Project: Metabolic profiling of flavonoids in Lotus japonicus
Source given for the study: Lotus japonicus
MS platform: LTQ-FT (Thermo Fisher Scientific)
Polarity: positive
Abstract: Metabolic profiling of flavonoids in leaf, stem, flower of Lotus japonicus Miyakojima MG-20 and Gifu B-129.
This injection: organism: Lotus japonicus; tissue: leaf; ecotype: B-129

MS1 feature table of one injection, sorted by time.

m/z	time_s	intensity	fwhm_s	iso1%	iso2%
264.7182	1460	8.0e3	10	-	-
264.6369	1461	1.9e4	12	-	-
264.5547	1461	9.4e3	7	-	-
396.7063	1462	8.6e3	12	-	-
640.6132	1463	9.6e3	10	62	-
308.0005	1464	1.9e4	18	-	-
596.2646	1464	8.4e3	8	83	-
271.1877	1467	1.9e4	10	-	-
449.1077	1467	1.4e4	8	24	-
611.1604	1467	1.2e4	6	-	-
386.6072	1467	1.1e4	6	37	-
376.0379	1468	2.7e4	21	-	-
235.1802	1469	2.2e4	9	-	-
413.1414	1471	8.4e3	7	-	-
308.0004	1472	1.7e4	19	15	-
304.6405	1472	8.3e3	30	-	-
416.2319	1475	1.2e4	7	41	-
271.1877	1477	1.8e4	7	-	-
249.2058	1486	1.5e4	21	-	-
376.0379	1489	2.6e4	24	-	-
235.1803	1489	1.8e4	29	-	-
306.0737	1490	9.9e3	8	-	-
271.1878	1494	2.1e4	51	14	-
309.9974	1494	1.5e4	6	-	-
448.1937	1497	1.5e4	8	17	-
612.5221	1503	8.5e3	9	-	-
309.9974	1504	1.7e4	7	-	-
854.8981	1505	1.1e4	9	74	-
249.2058	1506	1.6e4	14	17	-
535.2746	1507	1.8e4	7	28	-
309.9975	1507	1.6e4	13	-	-
235.1803	1509	1.8e4	17	19	-
308.0005	1509	1.6e4	28	-	-
376.0379	1511	2.6e4	9	20	98
422.2383	1512	8.5e3	8	-	-
376.0378	1516	2.5e4	5	-	-
308.0003	1516	1.6e4	4	-	-
308.0003	1520	1.5e4	5	-	-
376.0378	1521	2.6e4	6	-	-
249.2058	1521	1.4e4	17	17	-
405.2077	1521	7.8e3	109	-	-
579.2279	1523	8.5e3	9	28	-
376.0377	1525	2.4e4	4	-	-
309.9975	1534	1.9e4	19	-	-
249.2057	1534	1.7e4	7	-	-
389.0502	1534	1.3e4	11	-	-
376.0379	1535	2.8e4	18	-	-
405.0224	1535	9.0e3	10	-	-
723.2464	1537	1.1e4	8	36	-
718.2909	1537	1.1e4	8	39	-
308.0004	1539	1.7e4	25	-	-
309.9974	1539	1.6e4	4	-	-
249.2057	1541	1.3e4	5	-	-
871.2603	1541	1.2e4	7	38	-
476.1760	1542	1.9e4	12	19	-
758.5695	1542	8.6e3	17	-	-
758.7701	1543	9.3e3	16	-	-
309.9975	1545	1.5e4	6	-	-
481.1314	1546	1.3e4	17	-	-
411.1987	1548	1.9e4	9	27	-
459.1494	1548	1.9e4	8	24	-
235.1803	1551	2.1e4	29	14	-
271.1878	1552	2.0e4	28	17	-
249.2058	1552	1.8e4	17	-	-
309.9975	1552	1.6e4	17	-	-
308.0004	1552	1.5e4	9	-	-
235.1802	1557	1.8e4	7	-	-
565.2487	1557	1.2e4	11	27	-
378.0349	1560	2.6e4	35	-	-
405.2076	1560	7.9e3	82	-	-
893.2423	1561	1.1e4	7	54	-
378.0349	1565	2.6e4	30	18	6
235.1802	1567	1.9e4	5	17	-
308.0004	1567	1.7e4	16	-	-
249.2058	1567	1.4e4	17	-	-
309.9974	1568	1.5e4	8	22	-
480.2008	1568	8.8e3	11	-	-
271.1877	1569	2.0e4	6	-	-
844.2493	1570	2.5e4	8	34	-
773.2127	1571	1.3e4	7	41	-
568.2960	1571	8.6e3	8	-	-
235.1802	1572	2.1e4	12	-	-
765.1841	1574	1.0e4	9	36	-
309.9974	1575	1.4e4	4	-	-
530.7361	1580	7.9e3	26	52	-
249.2058	1581	1.5e4	7	-	-
858.2652	1582	2.1e4	9	43	16
429.2092	1583	1.8e4	21	26	-
389.2116	1583	8.2e3	11	-	-
271.1877	1585	1.9e4	14	-	-
249.2058	1585	1.4e4	12	-	-
309.9975	1591	1.7e4	11	-	-
271.1877	1594	2.2e4	21	-	-
309.9975	1594	1.6e4	5	-	-
378.0349	1598	2.7e4	19	-	-
235.1803	1598	1.9e4	25	-	-
429.1335	1598	8.2e3	7	27	-
880.2472	1599	1.1e4	8	37	-
506.1865	1603	8.3e3	8	-	-
439.1379	1605	1.2e4	10	24	-
